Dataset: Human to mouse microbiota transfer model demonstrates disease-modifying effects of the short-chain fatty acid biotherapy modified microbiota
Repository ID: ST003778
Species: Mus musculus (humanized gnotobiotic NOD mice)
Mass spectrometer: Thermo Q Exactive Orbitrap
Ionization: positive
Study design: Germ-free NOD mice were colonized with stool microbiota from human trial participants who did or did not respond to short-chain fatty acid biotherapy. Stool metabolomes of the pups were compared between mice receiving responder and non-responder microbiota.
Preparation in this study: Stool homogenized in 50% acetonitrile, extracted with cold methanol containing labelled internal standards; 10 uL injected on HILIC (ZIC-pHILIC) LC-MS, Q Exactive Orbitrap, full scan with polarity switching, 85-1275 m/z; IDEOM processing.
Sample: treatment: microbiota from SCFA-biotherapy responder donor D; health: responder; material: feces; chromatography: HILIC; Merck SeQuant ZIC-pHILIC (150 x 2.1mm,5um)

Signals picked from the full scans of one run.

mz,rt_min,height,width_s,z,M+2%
307.1656,11.47,1.2e7,17,1,-
236.1497,11.48,2.7e7,16,-,-
174.0766,11.48,9.4e6,17,-,-
327.1672,11.50,2.3e7,36,1,-
283.1289,11.50,1.0e7,19,1,-
188.0923,11.56,3.7e7,34,-,-
204.1348,11.56,1.4e7,14,1,-
217.0689,11.56,8.1e6,26,-,-
293.1136,11.56,6.8e6,25,-,-
187.1084,11.57,2.1e7,21,1,-
205.0979,11.57,1.8e7,17,-,-
186.1131,11.57,1.7e7,16,1,15
218.1288,11.57,8.3e6,17,-,-
188.0712,11.57,8.2e6,16,-,-
345.1776,11.59,2.5e7,20,1,6
258.1817,11.60,2.3e7,15,1,-
295.1656,11.62,2.1e7,16,-,-
261.1448,11.63,8.5e6,22,-,-
268.1046,11.65,1.5e7,25,-,-
148.0972,11.65,1.0e7,18,1,-
189.1239,11.66,2.6e8,15,1,1
130.0501,11.66,1.6e7,15,1,-
222.0978,11.66,9.0e6,20,-,-
162.1129,11.68,2.5e7,15,1,-
198.0767,11.68,2.5e7,16,1,-
206.1027,11.68,9.5e6,43,-,-
310.1504,11.68,7.3e6,21,-,-
224.1134,11.69,2.2e7,22,1,4
204.0872,11.69,1.6e7,95,-,-
229.0689,11.69,9.3e6,27,-,-
244.0798,11.69,8.1e6,18,-,-
246.0961,11.72,1.1e7,42,1,-
185.0644,11.72,6.8e6,40,-,-
222.1342,11.75,8.9e6,16,1,-
200.1037,11.80,2.2e7,26,-,-
260.1247,11.80,1.1e7,39,1,-
276.1559,11.82,3.7e7,18,1,2
341.2072,11.82,9.0e6,16,1,-
244.0932,11.86,2.3e7,15,1,-
264.1088,11.86,8.1e6,46,1,-
184.0719,11.86,7.8e6,25,1,8
160.0973,11.88,6.0e7,15,1,-
112.0507,11.88,1.2e7,15,1,-
331.1623,11.89,9.2e6,26,1,-
281.1501,11.92,4.8e7,16,1,-
266.0755,11.92,6.9e6,15,-,-
274.0926,11.95,6.5e7,48,1,2
216.0874,11.95,3.4e7,16,1,-
314.0851,11.97,2.9e7,63,-,-
277.0900,11.97,9.9e6,24,1,-
198.0880,11.97,8.5e6,17,-,-
230.1029,12.00,1.0e7,42,-,-
254.0888,12.01,7.9e6,16,-,-
211.0719,12.04,7.8e6,19,-,-
330.1546,12.07,8.1e6,48,-,-
164.0923,12.07,7.6e6,19,-,-
242.1029,12.09,2.1e7,18,1,-
175.1083,12.09,1.2e7,15,1,-
290.1236,12.09,7.5e6,22,-,-
303.1192,12.13,2.5e7,24,-,-
172.1086,12.15,1.3e7,16,-,-
363.1414,12.15,7.3e6,16,-,-
239.1396,12.15,7.0e6,18,1,-
204.1237,12.15,7.0e6,28,-,-
397.1364,12.16,7.1e6,20,-,-
278.1242,12.16,6.5e6,80,-,-
318.1303,12.18,1.5e7,29,1,-
130.0866,12.19,3.1e7,15,-,-
159.0769,12.19,1.3e7,15,1,-
246.1090,12.19,8.4e6,33,-,-
141.0662,12.19,6.5e6,15,-,-
203.1032,12.19,6.4e6,16,-,-
296.0994,12.29,2.1e7,21,1,-
335.1606,12.29,1.4e7,15,1,-
289.1523,12.29,1.0e7,22,1,-
200.0924,12.30,1.7e7,15,1,-
371.1936,12.30,9.0e6,17,1,-
118.0865,12.36,4.4e7,15,1,-
124.1003,12.36,8.5e6,15,-,-
256.0934,12.42,9.4e6,23,-,-
189.1239,12.44,3.6e7,15,1,-
232.1295,12.45,2.9e7,15,1,11
258.0975,12.47,6.9e6,30,-,-
190.1079,12.48,5.6e7,31,1,-
182.0930,12.48,2.7e7,22,1,-
347.0955,12.48,7.5e6,20,1,-
218.1141,12.50,2.1e7,19,-,-
202.0829,12.50,1.1e7,17,1,-
230.1139,12.54,1.2e8,18,1,-
116.0843,12.57,9.1e6,18,-,-
116.0619,12.62,9.1e6,10,-,-
122.0846,12.63,2.4e7,16,-,-
116.0558,12.63,8.5e6,6,-,-
332.0759,12.65,1.5e7,17,1,-
116.0775,12.65,9.9e6,15,-,-
231.1344,12.66,1.1e7,11,-,-
116.0793,12.66,9.7e6,19,-,-
273.1448,12.66,8.7e6,18,1,-
116.0708,12.69,1.2e9,18,1,-
170.0928,12.69,2.0e7,19,-,-
176.1286,12.69,7.1e6,15,-,-
254.1027,12.71,2.0e7,45,-,-
178.1079,12.71,1.2e7,16,1,-
286.1280,12.71,8.3e6,21,-,-
205.0824,12.74,1.1e7,34,1,-
361.1722,12.77,4.6e7,33,1,4
158.0928,12.77,9.8e6,15,1,-
190.1443,12.78,5.7e7,13,1,-
124.0395,12.78,2.9e7,15,1,-
215.1031,12.78,1.1e7,17,1,-
256.0819,12.80,1.3e8,15,1,1
198.0879,12.80,8.1e6,23,-,-
174.0766,12.85,3.6e7,28,1,-
160.0973,12.85,2.4e7,38,-,-
272.1129,12.85,1.5e7,20,1,-
220.1184,12.85,1.1e7,30,-,-
264.1083,12.86,1.9e7,29,1,-
128.9537,12.86,1.3e7,96,-,-
286.0903,12.86,1.1e7,22,-,-
164.0921,12.88,4.6e7,15,1,-
199.0832,12.94,1.8e7,18,1,-
328.1147,12.94,1.0e7,17,1,-
160.1473,12.94,7.1e6,13,-,-
160.1335,12.97,9.2e8,13,1,-
364.1991,12.97,8.2e6,17,1,-
206.1028,12.97,6.6e6,51,-,-
162.1128,13.00,2.1e8,14,1,-
146.1178,13.01,6.8e8,13,1,-
323.0643,13.01,9.2e6,15,1,-
165.0550,13.03,1.1e7,18,-,-
134.0814,13.04,2.1e7,15,1,42
146.0817,13.04,9.9e6,18,-,-
182.0817,13.06,8.4e7,18,1,1
276.1196,13.07,3.6e7,27,1,-
357.1786,13.16,8.1e6,19,1,-
259.1292,13.18,1.8e7,41,-,-
230.1139,13.18,1.4e7,18,-,-
216.0873,13.18,1.0e7,45,-,-
166.0537,13.19,9.1e6,16,-,-
274.0922,13.19,6.6e6,28,-,-
281.1502,13.19,6.6e6,15,1,-
320.1457,13.27,1.6e7,41,-,-
175.1083,13.28,7.8e6,24,1,-
290.1359,13.31,9.1e6,37,-,-
315.1553,13.31,9.1e6,20,1,-
337.1376,13.33,8.8e6,19,1,-
176.0923,13.35,1.1e8,19,1,1
246.1090,13.36,9.7e6,16,-,-
233.1138,13.36,8.6e6,16,1,-
248.1134,13.36,6.8e6,47,-,-
310.1139,13.38,9.1e6,23,-,-
262.1404,13.41,2.0e7,16,1,-
192.1237,13.41,1.6e7,14,1,-
270.0977,13.42,2.4e7,16,1,-
260.1245,13.45,4.1e7,33,1,-
162.0766,13.45,8.0e6,47,-,-
240.0872,13.47,1.3e8,15,1,2
255.1458,13.48,7.4e6,18,-,-
277.1398,13.50,6.8e6,37,-,-
228.0984,13.54,8.2e6,17,1,-
370.1976,13.56,1.5e7,17,1,-
323.1831,13.56,7.6e6,22,-,-
258.0977,13.57,3.7e7,19,1,-
286.1404,13.57,1.5e7,16,1,5
364.1484,13.59,1.2e7,19,-,-
304.1498,13.60,1.3e7,21,1,4
239.1396,13.62,8.8e6,15,-,-
365.1823,13.63,2.9e7,17,1,3
342.1662,13.63,2.5e7,19,1,-
303.1192,13.65,1.9e7,26,1,-
104.0708,13.65,1.3e7,18,1,-
266.1240,13.65,8.3e6,23,-,-
314.1097,13.66,1.3e7,53,1,-
140.0346,13.69,1.5e7,36,-,-
168.0772,13.71,2.5e8,18,1,-
348.0708,13.74,9.0e6,16,1,-
130.0866,13.76,9.5e6,21,1,-
214.0717,13.76,7.8e6,36,-,-
283.1409,13.79,1.6e7,23,-,-
241.1301,13.83,1.6e7,16,1,-
305.1348,13.89,8.9e6,30,-,-
272.1246,13.94,7.2e7,17,1,-
306.1188,13.98,7.1e6,25,-,-
244.1297,13.98,6.7e6,16,-,-
285.1447,14.04,1.3e7,16,1,-
252.1086,14.06,7.8e6,26,-,-
258.1105,14.09,1.3e8,14,1,1
224.1134,14.11,8.7e6,32,1,-
192.0661,14.11,7.2e6,26,1,-
297.1449,14.17,1.4e7,16,1,-
176.0923,14.17,1.3e7,31,-,-
205.0825,14.17,1.3e7,16,-,-
291.1555,14.24,2.5e7,15,1,-
273.1449,14.24,8.8e6,15,1,-
146.0815,14.26,1.2e7,19,-,-
379.1830,14.30,7.6e6,17,-,-
269.1501,14.33,1.1e7,20,1,-
204.0873,14.33,8.0e6,22,-,-
276.1442,14.35,2.2e7,20,-,-
239.1395,14.36,1.1e7,16,1,-
